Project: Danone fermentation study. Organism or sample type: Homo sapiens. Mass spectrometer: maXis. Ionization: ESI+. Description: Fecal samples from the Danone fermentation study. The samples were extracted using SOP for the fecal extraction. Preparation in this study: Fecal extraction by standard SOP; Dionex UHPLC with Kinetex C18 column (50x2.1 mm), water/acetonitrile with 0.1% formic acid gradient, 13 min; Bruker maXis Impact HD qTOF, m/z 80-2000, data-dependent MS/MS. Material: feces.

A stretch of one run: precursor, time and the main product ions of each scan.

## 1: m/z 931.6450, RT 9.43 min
{"peaks": [[931.644, 100], [226.949, 21], [430.913, 9], [902.105, 9], [252.874, 8], [158.963, 7], [902.625, 7], [903.110, 6], [903.617, 5], [929.600, 5], [320.867, 5], [764.407, 5], [844.064, 4], [901.602, 4], [929.666, 4], [420.886, 4], [216.921, 4], [764.549, 3], [904.703, 3], [929.133, 3], [587.557, 3], [227.196, 3]]}

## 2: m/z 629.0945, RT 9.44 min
{"peaks": [[629.098, 100], [226.951, 20], [609.414, 7], [186.122, 6], [117.092, 6], [326.873, 5], [625.903, 4], [158.970, 4], [215.144, 3], [90.975, 3], [409.280, 3], [626.426, 3], [609.076, 3], [627.402, 2], [291.214, 2], [218.921, 2], [294.933, 2], [626.944, 2], [175.134, 2], [244.168, 2], [625.406, 2], [247.826, 2]]}

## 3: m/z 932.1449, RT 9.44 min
{"peaks": [[932.147, 100], [930.629, 19], [226.951, 15], [929.669, 9], [902.617, 9], [903.115, 8], [158.967, 6], [902.087, 6], [901.623, 6], [294.941, 5], [901.591, 5], [216.923, 5], [903.625, 4], [880.601, 4], [90.974, 4], [930.183, 4], [233.179, 3], [117.090, 3], [929.145, 3], [184.890, 3], [624.741, 3], [881.951, 3]]}

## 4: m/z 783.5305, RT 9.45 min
{"peaks": [[783.535, 100], [764.529, 87], [764.199, 80], [764.861, 29], [765.191, 17], [226.953, 16], [781.883, 10], [87.045, 10], [781.529, 9], [99.080, 7], [779.506, 7], [81.030, 6], [780.611, 6], [764.421, 6], [738.848, 6], [780.735, 6], [379.917, 5], [779.848, 5], [216.924, 5], [765.384, 5], [767.728, 5], [771.526, 5]]}

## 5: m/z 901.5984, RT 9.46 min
{"peaks": [[901.600, 100], [899.627, 12], [878.599, 9], [899.126, 8], [226.950, 6], [879.090, 5], [87.046, 3], [880.606, 3], [430.913, 3], [879.602, 3], [899.280, 3], [880.943, 3], [842.252, 2], [899.967, 2], [881.278, 2], [498.920, 2], [566.892, 2], [880.277, 2], [898.925, 2], [241.101, 1], [872.548, 1], [897.992, 1]]}

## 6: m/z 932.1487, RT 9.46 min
{"peaks": [[932.147, 100], [930.635, 24], [226.951, 11], [902.099, 10], [901.608, 10], [902.621, 10], [929.674, 7], [903.133, 4], [929.170, 3], [158.964, 3], [880.602, 3], [117.091, 3], [907.628, 2], [352.890, 2], [115.076, 2], [233.175, 2], [294.945, 2], [354.898, 2], [216.919, 2], [626.861, 2], [881.598, 2], [476.359, 2]]}

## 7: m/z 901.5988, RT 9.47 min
{"peaks": [[901.601, 100], [899.627, 12], [899.122, 10], [878.598, 6], [879.098, 6], [879.599, 4], [226.953, 3], [880.623, 3], [899.276, 3], [880.946, 3], [872.581, 2], [87.042, 2], [849.581, 2], [899.950, 2], [158.963, 2], [430.914, 2], [362.923, 2], [842.248, 2], [898.937, 2], [841.585, 2], [200.951, 1], [842.585, 1]]}

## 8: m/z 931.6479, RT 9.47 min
{"peaks": [[931.644, 100], [902.109, 15], [901.598, 11], [226.950, 10], [929.671, 8], [902.603, 4], [929.188, 4], [158.963, 3], [880.612, 3], [362.921, 2], [117.092, 2], [252.872, 2], [634.868, 2], [902.042, 2], [426.954, 2], [879.604, 2], [352.894, 2], [624.884, 2], [880.968, 2], [447.287, 1], [928.665, 1], [878.574, 1]]}

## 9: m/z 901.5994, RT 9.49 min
{"peaks": [[901.599, 100], [899.618, 8], [878.596, 7], [879.103, 7], [899.127, 6], [880.603, 4], [226.952, 4], [879.592, 3], [87.043, 3], [880.960, 2], [430.916, 2], [899.276, 2], [880.272, 2], [850.076, 2], [842.251, 1], [841.913, 1], [873.071, 1], [880.095, 1], [849.575, 1], [899.859, 1], [178.162, 1], [158.963, 1]]}

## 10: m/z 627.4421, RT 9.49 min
{"peaks": [[226.954, 100], [215.144, 29], [420.886, 27], [175.131, 24], [248.167, 24], [157.119, 24], [467.298, 24], [90.976, 21], [284.819, 21], [529.409, 21], [371.234, 20], [302.208, 20], [311.292, 20], [621.416, 20], [267.845, 19], [305.872, 19], [422.883, 19], [117.090, 18], [199.137, 17], [294.940, 17], [584.467, 17], [624.514, 17]]}

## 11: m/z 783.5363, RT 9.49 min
{"peaks": [[783.537, 100], [764.529, 48], [764.187, 26], [764.857, 20], [765.199, 20], [781.881, 12], [226.947, 9], [157.123, 8], [779.502, 7], [763.503, 7], [780.520, 7], [763.008, 7], [90.978, 7], [519.399, 5], [763.873, 5], [305.869, 4], [675.463, 4], [206.139, 4], [244.175, 4], [158.963, 4], [475.308, 4], [712.988, 4]]}

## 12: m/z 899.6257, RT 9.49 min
{"peaks": [[879.102, 100], [878.601, 81], [899.616, 75], [226.951, 68], [87.044, 53], [895.705, 45], [879.601, 42], [849.586, 41], [842.255, 25], [850.068, 24], [842.586, 24], [880.604, 21], [880.938, 20], [880.101, 18], [896.705, 18], [850.583, 15], [897.597, 15], [841.919, 14], [420.892, 14], [897.715, 14], [649.402, 13], [880.271, 11]]}

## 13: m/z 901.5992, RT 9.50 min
{"peaks": [[901.599, 100], [899.622, 10], [899.121, 7], [878.595, 6], [226.952, 5], [879.096, 4], [880.618, 3], [879.610, 3], [87.044, 2], [899.966, 2], [898.929, 2], [849.574, 2], [362.926, 2], [880.097, 1], [566.891, 1], [881.301, 1], [841.914, 1], [899.295, 1], [856.101, 1], [880.951, 1], [158.963, 1], [498.896, 1]]}

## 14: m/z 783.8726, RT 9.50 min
{"peaks": [[783.868, 100], [764.523, 37], [764.189, 37], [764.863, 30], [765.191, 11], [226.953, 11], [781.548, 10], [782.216, 8], [781.880, 7], [780.518, 7], [782.290, 6], [218.918, 5], [337.103, 5], [781.184, 5], [758.754, 4], [771.518, 4], [158.962, 4], [735.467, 3], [751.438, 3], [762.101, 3]]}

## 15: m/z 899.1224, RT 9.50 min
{"peaks": [[879.092, 100], [878.593, 98], [226.951, 79], [899.126, 78], [879.599, 64], [895.702, 58], [880.098, 43], [850.075, 40], [87.045, 35], [430.914, 32], [842.259, 32], [855.590, 30], [896.716, 28], [894.709, 28], [841.921, 26], [880.609, 24], [856.083, 23], [897.171, 22], [841.579, 18], [881.608, 18], [388.865, 16], [362.922, 15]]}

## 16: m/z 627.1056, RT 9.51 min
{"peaks": [[226.952, 100], [157.123, 28], [247.828, 24], [621.429, 23], [117.091, 23], [563.378, 22], [505.333, 22], [284.810, 21], [619.364, 21], [267.172, 20], [438.799, 20], [352.798, 18], [409.762, 17], [447.300, 17], [273.188, 16], [244.165, 16], [186.120, 15], [561.363, 15], [582.377, 15], [216.920, 14]]}

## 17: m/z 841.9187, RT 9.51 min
{"peaks": [[841.920, 100], [226.951, 23], [362.926, 9], [821.055, 8], [525.350, 7], [840.260, 7], [566.894, 7], [783.195, 7], [756.504, 6], [839.916, 6], [782.834, 5], [840.191, 5], [783.870, 5], [806.567, 5], [175.133, 5], [342.219, 4], [383.281, 4], [430.907, 4], [592.913, 4], [702.830, 4], [294.937, 4], [233.180, 4]]}

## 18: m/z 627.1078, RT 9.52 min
{"peaks": [[226.950, 100], [247.835, 39], [305.875, 24], [81.031, 24], [215.145, 23], [337.108, 22], [563.378, 22], [244.164, 21], [267.174, 21], [505.335, 20], [621.408, 20], [561.367, 19], [117.088, 19], [625.426, 19], [438.283, 19], [420.890, 19], [158.960, 18], [186.123, 18], [228.819, 16], [352.898, 15], [467.305, 15], [175.132, 14]]}

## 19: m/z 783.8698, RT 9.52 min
{"peaks": [[783.872, 100], [764.857, 31], [764.189, 30], [764.528, 28], [765.190, 13], [226.949, 11], [781.887, 10], [781.213, 8], [782.224, 8], [781.525, 7], [765.875, 6], [233.174, 4], [362.927, 4], [87.045, 4], [325.299, 4], [294.936, 4], [525.844, 4], [101.093, 4], [720.493, 4], [628.094, 3], [466.244, 3], [750.856, 3]]}

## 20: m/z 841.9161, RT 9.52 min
{"peaks": [[841.917, 100], [226.951, 21], [806.546, 6], [783.546, 6], [840.255, 6], [783.870, 5], [839.567, 5], [839.952, 4], [430.913, 4], [839.921, 4], [447.301, 4], [566.884, 4], [840.296, 3], [566.844, 3], [179.108, 3], [505.339, 3], [634.866, 3], [799.502, 3], [158.963, 3], [197.254, 2], [248.164, 2], [589.381, 2]]}

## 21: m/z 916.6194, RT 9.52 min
{"peaks": [[916.625, 100], [226.951, 20], [914.648, 8], [563.377, 8], [894.630, 8], [894.108, 7], [893.614, 7], [244.163, 7], [200.957, 7], [158.964, 6], [561.338, 6], [913.636, 6], [90.915, 5], [912.666, 5], [203.128, 5], [851.538, 5], [892.617, 5], [882.598, 5], [447.299, 4], [505.345, 4], [273.189, 4], [420.882, 4]]}

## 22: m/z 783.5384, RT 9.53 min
{"peaks": [[783.539, 100], [764.194, 22], [764.527, 16], [764.868, 16], [781.893, 8], [781.542, 8], [765.190, 6], [780.536, 6], [781.220, 5], [781.501, 5], [779.597, 4], [226.951, 3], [583.904, 3], [780.333, 3], [158.963, 3], [295.852, 3], [218.915, 2], [780.770, 2], [447.898, 2], [380.246, 2], [779.518, 2], [525.839, 2]]}

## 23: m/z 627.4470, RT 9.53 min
{"peaks": [[226.953, 100], [267.184, 67], [81.032, 57], [621.432, 53], [622.423, 50], [115.078, 49], [624.645, 45], [117.091, 43], [447.280, 43], [99.080, 42], [371.244, 41], [158.966, 39], [273.188, 39], [619.410, 39], [244.161, 38], [175.129, 36], [95.122, 35], [157.100, 34], [233.177, 32]]}

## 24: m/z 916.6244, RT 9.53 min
{"peaks": [[916.631, 100], [226.953, 15], [894.628, 10], [893.620, 9], [186.124, 9], [362.927, 8], [737.507, 7], [158.963, 7], [175.131, 7], [215.145, 7], [244.167, 7], [505.334, 7], [430.909, 6], [913.615, 6], [252.876, 6], [389.276, 4], [899.612, 4], [175.114, 4], [855.620, 4], [677.982, 4], [218.915, 4], [670.442, 4]]}

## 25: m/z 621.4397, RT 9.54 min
{"peaks": [[619.406, 100], [619.371, 83], [619.078, 63], [618.736, 44], [618.403, 35], [438.290, 30], [619.749, 27], [618.074, 23], [81.029, 21], [226.950, 20], [380.239, 19], [621.436, 19], [496.348, 18], [99.083, 17], [175.134, 17], [488.887, 17], [244.163, 14], [409.233, 14], [371.245, 13], [340.359, 12], [390.272, 12], [563.393, 11]]}

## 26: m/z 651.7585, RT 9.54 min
{"peaks": [[628.759, 100], [337.106, 82], [629.097, 73], [629.428, 42], [629.769, 27], [338.108, 25], [226.951, 20], [648.435, 20], [628.433, 15], [649.438, 14], [630.110, 10], [648.786, 9], [637.687, 9], [630.450, 8], [637.172, 8], [628.268, 7], [515.894, 6], [158.963, 5], [243.941, 5], [649.359, 5], [629.169, 5], [637.228, 5]]}

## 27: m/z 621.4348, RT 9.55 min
{"peaks": [[619.369, 100], [619.080, 97], [618.742, 94], [619.434, 73], [438.285, 35], [226.952, 29], [247.831, 27], [186.124, 26], [228.811, 26], [81.031, 25], [619.754, 22], [216.927, 22], [227.816, 21], [215.145, 21], [248.160, 20], [267.181, 20], [273.187, 20], [218.918, 19], [618.429, 18], [409.270, 16], [617.909, 16], [619.529, 16]]}

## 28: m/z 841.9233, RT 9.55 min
{"peaks": [[841.919, 100], [226.953, 19], [839.932, 7], [87.042, 6], [362.917, 5], [525.358, 5], [438.295, 5], [839.578, 4], [783.880, 4], [158.964, 4], [840.266, 4], [554.381, 3], [430.910, 3], [783.192, 3], [840.334, 3], [186.124, 3], [784.547, 3], [198.122, 3], [702.857, 3], [298.976, 3], [566.898, 3], [783.531, 3]]}

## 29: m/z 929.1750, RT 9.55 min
{"peaks": [[226.953, 100], [929.170, 77], [621.421, 55], [563.378, 44], [117.092, 43], [227.959, 35], [901.589, 31], [880.621, 30], [320.868, 29], [233.176, 29], [737.509, 29], [456.848, 28], [622.424, 27], [843.558, 26], [679.455, 25], [314.195, 24], [313.197, 23], [254.138, 22], [438.307, 21], [362.924, 20], [894.612, 20], [681.476, 19]]}

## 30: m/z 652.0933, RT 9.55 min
{"peaks": [[337.105, 100], [628.764, 71], [629.097, 62], [629.435, 38], [629.755, 14], [338.108, 13], [649.441, 12], [628.103, 9], [637.448, 8], [226.950, 7], [649.101, 7], [637.195, 7], [628.930, 6], [630.081, 6], [216.926, 5], [339.104, 5], [184.892, 4], [648.420, 4], [629.005, 4]]}

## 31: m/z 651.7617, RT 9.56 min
{"peaks": [[337.106, 100], [628.764, 85], [629.096, 83], [629.432, 51], [338.107, 31], [629.766, 23], [648.447, 17], [649.432, 15], [226.953, 11], [630.103, 11], [637.191, 9], [648.366, 7], [648.118, 6], [637.688, 6], [629.037, 6], [649.374, 5], [630.434, 5], [294.939, 4], [420.871, 4], [629.163, 4], [648.772, 4], [311.919, 4]]}

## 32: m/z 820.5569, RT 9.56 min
{"peaks": [[820.557, 100], [226.951, 26], [764.531, 18], [764.201, 16], [765.202, 9], [817.343, 9], [798.052, 8], [786.541, 8], [769.036, 8], [785.525, 7], [682.805, 7], [764.865, 7], [158.964, 7], [818.081, 6], [430.916, 6], [818.569, 6], [227.957, 6], [362.927, 6], [816.900, 6], [90.979, 5], [447.897, 5], [515.880, 5]]}

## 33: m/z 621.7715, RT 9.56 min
{"peaks": [[619.073, 100], [618.744, 74], [619.376, 66], [619.431, 60], [247.828, 35], [305.872, 29], [117.093, 25], [226.954, 24], [81.030, 23], [267.178, 22], [583.406, 21], [563.382, 19], [619.748, 19], [505.339, 18], [573.360, 18], [389.257, 18], [99.081, 15], [618.406, 15], [619.539, 14], [244.168, 13], [90.976, 13], [342.215, 12]]}

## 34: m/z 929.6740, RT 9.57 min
{"peaks": [[226.952, 100], [929.682, 82], [901.599, 47], [158.967, 39], [795.538, 31], [621.420, 27], [389.259, 27], [216.923, 23], [87.045, 22], [679.434, 21], [925.121, 20], [564.378, 19], [796.560, 19], [853.584, 18], [563.382, 18], [505.347, 18], [387.229, 17], [587.553, 17], [902.101, 17], [926.734, 16], [737.492, 16], [844.056, 16]]}

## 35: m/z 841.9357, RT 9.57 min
{"peaks": [[226.951, 100], [783.878, 90], [840.265, 85], [566.892, 81], [838.542, 70], [783.530, 60], [430.916, 49], [784.538, 48], [783.206, 43], [821.562, 40], [496.323, 37], [782.853, 37], [784.209, 34], [305.866, 33], [837.558, 32], [438.281, 31], [447.282, 31], [826.973, 30], [362.929, 28], [583.394, 28], [840.329, 27], [807.571, 26]]}

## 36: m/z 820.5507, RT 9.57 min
{"peaks": [[820.554, 100], [226.952, 11], [764.528, 9], [818.072, 8], [764.191, 8], [797.553, 7], [798.059, 7], [818.592, 6], [216.921, 5], [158.960, 5], [816.547, 5], [337.107, 4], [312.188, 3], [206.134, 3], [420.888, 3], [818.532, 3], [818.788, 3], [781.008, 3], [764.873, 3], [430.913, 3], [785.518, 3], [786.016, 3]]}

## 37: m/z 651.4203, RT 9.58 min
{"peaks": [[337.103, 100], [628.759, 94], [629.097, 82], [629.431, 54], [648.438, 30], [629.760, 27], [648.360, 25], [648.794, 17], [648.104, 17], [630.097, 12], [338.105, 11], [649.407, 10], [184.890, 8], [649.774, 8], [647.417, 8], [628.675, 7], [629.709, 7], [226.946, 6], [215.158, 6], [243.937, 5], [338.070, 5], [515.902, 5]]}

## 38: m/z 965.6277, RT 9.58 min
{"peaks": [[931.646, 100], [932.148, 97], [226.950, 54], [932.657, 40], [933.150, 36], [337.108, 18], [933.663, 16], [931.128, 14], [962.165, 13], [961.651, 12], [338.112, 11], [932.583, 10], [930.634, 10], [894.735, 10], [420.880, 9], [918.948, 9], [362.922, 9], [216.924, 9], [158.968, 9], [352.899, 8], [315.203, 7], [894.693, 7]]}

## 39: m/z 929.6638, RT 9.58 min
{"peaks": [[929.661, 100], [226.951, 87], [621.418, 82], [901.596, 69], [880.284, 60], [216.923, 55], [158.964, 45], [928.143, 41], [795.557, 40], [679.467, 38], [680.460, 37], [880.635, 37], [505.338, 35], [624.861, 34], [456.833, 33], [233.176, 29], [504.282, 29], [737.520, 29], [889.812, 28], [924.980, 27], [371.243, 26], [619.402, 25]]}

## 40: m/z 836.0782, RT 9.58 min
{"peaks": [[836.080, 100], [226.949, 92], [783.540, 31], [362.920, 26], [430.909, 20], [158.960, 20], [498.895, 18], [496.327, 16], [702.862, 15], [431.917, 14], [782.891, 13], [363.923, 12], [764.527, 12], [233.167, 12], [99.078, 11], [371.255, 10], [467.309, 10], [815.572, 10], [679.458, 9], [754.740, 9], [255.156, 9], [795.528, 9]]}

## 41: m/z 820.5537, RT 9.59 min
{"peaks": [[820.553, 100], [226.951, 18], [764.199, 11], [818.577, 10], [764.862, 9], [818.069, 9], [816.558, 6], [798.031, 5], [817.569, 5], [764.519, 5], [765.216, 4], [798.566, 4], [785.522, 4], [797.546, 4], [792.020, 4], [420.891, 3], [799.067, 3], [818.423, 3], [763.492, 3], [352.896, 3], [487.330, 3], [770.201, 3]]}

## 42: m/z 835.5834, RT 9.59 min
{"peaks": [[226.951, 100], [158.964, 46], [783.534, 35], [362.926, 32], [783.875, 32], [738.510, 22], [566.882, 19], [90.977, 17], [430.911, 17], [525.355, 17], [226.922, 15], [505.338, 14], [247.809, 14], [227.955, 14], [380.242, 13], [784.198, 13], [785.547, 13], [383.266, 12], [87.044, 12], [782.856, 11], [783.192, 11], [441.307, 10]]}

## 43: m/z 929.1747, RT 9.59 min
{"peaks": [[929.170, 100], [226.949, 71], [908.135, 38], [87.044, 38], [907.605, 37], [908.617, 33], [925.592, 32], [764.173, 31], [197.113, 31], [175.130, 30], [420.881, 29], [294.941, 26], [796.544, 26], [621.411, 24], [389.257, 22], [795.562, 22], [927.000, 21], [271.150, 20], [609.414, 20], [563.380, 20], [737.502, 20], [853.591, 19]]}

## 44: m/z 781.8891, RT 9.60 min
{"peaks": [[764.528, 100], [764.858, 90], [779.510, 76], [764.189, 73], [115.078, 52], [226.949, 52], [778.512, 47], [779.177, 44], [467.303, 42], [695.484, 41], [344.242, 35], [640.435, 35], [525.354, 34], [546.836, 33], [778.203, 33], [216.924, 32], [574.390, 31], [117.093, 30]]}

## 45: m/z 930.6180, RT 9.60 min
{"peaks": [[930.621, 100], [928.647, 11], [908.120, 8], [226.950, 8], [928.143, 8], [907.617, 5], [908.628, 4], [927.602, 4], [901.600, 3], [621.420, 3], [679.464, 3], [87.045, 3], [487.315, 3], [563.364, 3], [902.119, 3], [336.934, 3], [362.925, 3], [844.056, 2], [795.543, 2], [909.119, 2], [429.289, 2], [927.692, 2]]}

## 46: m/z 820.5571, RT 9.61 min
{"peaks": [[820.554, 100], [798.061, 18], [226.952, 13], [764.187, 12], [818.081, 12], [797.564, 11], [764.545, 7], [158.963, 7], [243.940, 6], [818.578, 6], [764.872, 5], [798.549, 5], [90.976, 4], [818.335, 4], [777.036, 4], [739.787, 4], [769.020, 4], [725.533, 3], [766.925, 3], [785.514, 3], [216.926, 3], [765.206, 3]]}

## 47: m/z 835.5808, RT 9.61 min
{"peaks": [[835.579, 100], [226.952, 46], [783.873, 16], [117.089, 15], [362.915, 13], [158.963, 13], [783.533, 11], [467.319, 10], [833.111, 9], [496.848, 9], [832.568, 8], [90.977, 8], [430.916, 8], [157.124, 7], [832.101, 7], [783.207, 7], [833.590, 6], [518.950, 6], [349.256, 6], [351.233, 6], [566.890, 6], [679.471, 6]]}

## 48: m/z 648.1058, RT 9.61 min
{"peaks": [[337.105, 100], [648.110, 79], [628.765, 69], [629.091, 37], [646.421, 23], [629.759, 17], [629.426, 15], [338.110, 11], [226.955, 10], [644.367, 8], [587.019, 7], [243.934, 6], [633.760, 6], [611.872, 6], [291.203, 6], [158.957, 6], [518.149, 6], [628.965, 6], [216.163, 5], [456.823, 5], [640.445, 5], [627.691, 5]]}

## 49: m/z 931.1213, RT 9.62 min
{"peaks": [[931.123, 100], [929.172, 8], [908.124, 7], [928.643, 7], [928.137, 6], [226.950, 6], [907.620, 6], [908.621, 4], [902.101, 3], [87.046, 3], [795.545, 2], [216.921, 2], [619.403, 2], [760.805, 2], [158.964, 2], [929.470, 2], [737.514, 2], [679.458, 2], [184.885, 1], [447.291, 1], [880.622, 1], [929.584, 1]]}

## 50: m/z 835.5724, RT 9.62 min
{"peaks": [[835.577, 100], [226.953, 37], [430.914, 19], [158.965, 13], [264.188, 8], [783.535, 8], [783.872, 7], [832.248, 7], [351.229, 7], [566.855, 6], [117.093, 6], [157.102, 6], [467.307, 6], [566.888, 6], [702.856, 6], [438.292, 6], [670.457, 6], [782.867, 5], [784.204, 5], [554.863, 5], [634.874, 5], [741.663, 5]]}

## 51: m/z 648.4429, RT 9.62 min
{"peaks": [[337.104, 100], [648.445, 85], [628.758, 49], [629.101, 26], [629.436, 18], [226.954, 18], [646.426, 15], [646.922, 14], [338.105, 12], [630.098, 8], [184.889, 6], [629.769, 6], [642.318, 5], [629.176, 5], [641.074, 5], [320.172, 5], [515.101, 5], [294.943, 4], [438.773, 4], [574.451, 4], [499.284, 4], [270.987, 4]]}

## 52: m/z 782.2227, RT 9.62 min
{"peaks": [[226.951, 100], [764.523, 89], [782.225, 80], [779.532, 76], [764.215, 73], [90.977, 69], [780.534, 66], [764.853, 56], [371.241, 49], [779.029, 47], [744.902, 46], [778.858, 43], [117.091, 42], [766.604, 38], [495.325, 35], [331.201, 35], [679.462, 34], [778.819, 33], [467.296, 32], [778.969, 30]]}

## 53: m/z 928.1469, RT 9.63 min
{"peaks": [[908.128, 100], [907.618, 84], [928.136, 69], [908.632, 65], [226.949, 59], [320.866, 39], [924.125, 29], [362.918, 29], [87.043, 28], [909.127, 28], [430.921, 27], [909.620, 24], [879.598, 23], [925.587, 23], [216.924, 19], [911.619, 19], [879.103, 18], [735.344, 18], [880.608, 18], [621.405, 18], [878.596, 17], [924.570, 16]]}

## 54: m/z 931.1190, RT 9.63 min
{"peaks": [[931.121, 100], [928.641, 8], [928.136, 7], [907.616, 6], [908.125, 6], [929.168, 5], [908.626, 4], [226.947, 3], [87.045, 2], [909.115, 2], [430.914, 2], [907.528, 2], [389.260, 2], [901.609, 1], [878.597, 1], [621.419, 1], [885.617, 1], [880.572, 1], [429.282, 1], [649.407, 1], [879.106, 1], [313.195, 1]]}

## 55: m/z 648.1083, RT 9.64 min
{"peaks": [[648.107, 100], [337.103, 47], [629.087, 29], [628.752, 24], [338.113, 10], [629.424, 8], [645.427, 7], [117.090, 6], [158.963, 5], [628.408, 4], [379.916, 4], [520.949, 4], [604.935, 4], [177.019, 4], [496.316, 3], [612.407, 3], [628.097, 3], [173.116, 3], [212.003, 3], [242.931, 3], [633.408, 3], [646.575, 3]]}

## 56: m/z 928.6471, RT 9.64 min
{"peaks": [[907.612, 100], [928.638, 99], [908.115, 86], [226.953, 60], [909.107, 48], [87.044, 41], [908.615, 41], [216.923, 33], [921.644, 25], [158.964, 25], [926.660, 24], [795.523, 21], [792.587, 19], [218.921, 18], [885.085, 18], [564.384, 18], [488.869, 17], [704.612, 17], [879.598, 17], [907.519, 17], [925.632, 16], [924.209, 16]]}

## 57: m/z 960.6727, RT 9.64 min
{"peaks": [[960.662, 100], [931.636, 40], [930.608, 33], [226.948, 24], [931.113, 17], [932.661, 13], [932.160, 12], [337.105, 11], [362.927, 8], [958.197, 8], [226.900, 7], [894.565, 7], [873.070, 6], [936.644, 6], [957.558, 6], [290.126, 5], [894.701, 5], [932.596, 5], [779.128, 5], [326.880, 5], [841.556, 5], [795.539, 5]]}

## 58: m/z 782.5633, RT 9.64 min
{"peaks": [[764.522, 100], [779.520, 78], [782.554, 65], [226.949, 61], [764.868, 51], [158.964, 36], [389.257, 36], [780.105, 34], [764.191, 32], [186.123, 31], [175.137, 30], [780.510, 30], [670.961, 29], [778.475, 29], [117.090, 28], [612.424, 27], [757.885, 26], [737.477, 25]]}

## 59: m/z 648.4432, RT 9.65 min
{"peaks": [[648.443, 100], [337.104, 37], [646.424, 11], [629.104, 9], [629.440, 7], [646.921, 6], [628.766, 4], [226.950, 4], [90.983, 4], [646.510, 3], [646.365, 3], [629.756, 3], [616.455, 3], [215.129, 3], [623.527, 3], [487.324, 3], [338.106, 3], [184.886, 3], [337.065, 3], [287.188, 2], [611.884, 2], [641.122, 2]]}

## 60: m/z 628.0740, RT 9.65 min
{"peaks": [[628.078, 100], [226.951, 34], [625.426, 8], [158.961, 8], [90.976, 7], [228.820, 7], [244.160, 7], [216.922, 6], [585.403, 6], [286.861, 6], [186.126, 6], [593.111, 5], [371.243, 5], [261.173, 5], [623.978, 5], [503.312, 5], [225.160, 5], [421.876, 5], [422.884, 5], [603.982, 5], [326.949, 4], [546.195, 4]]}
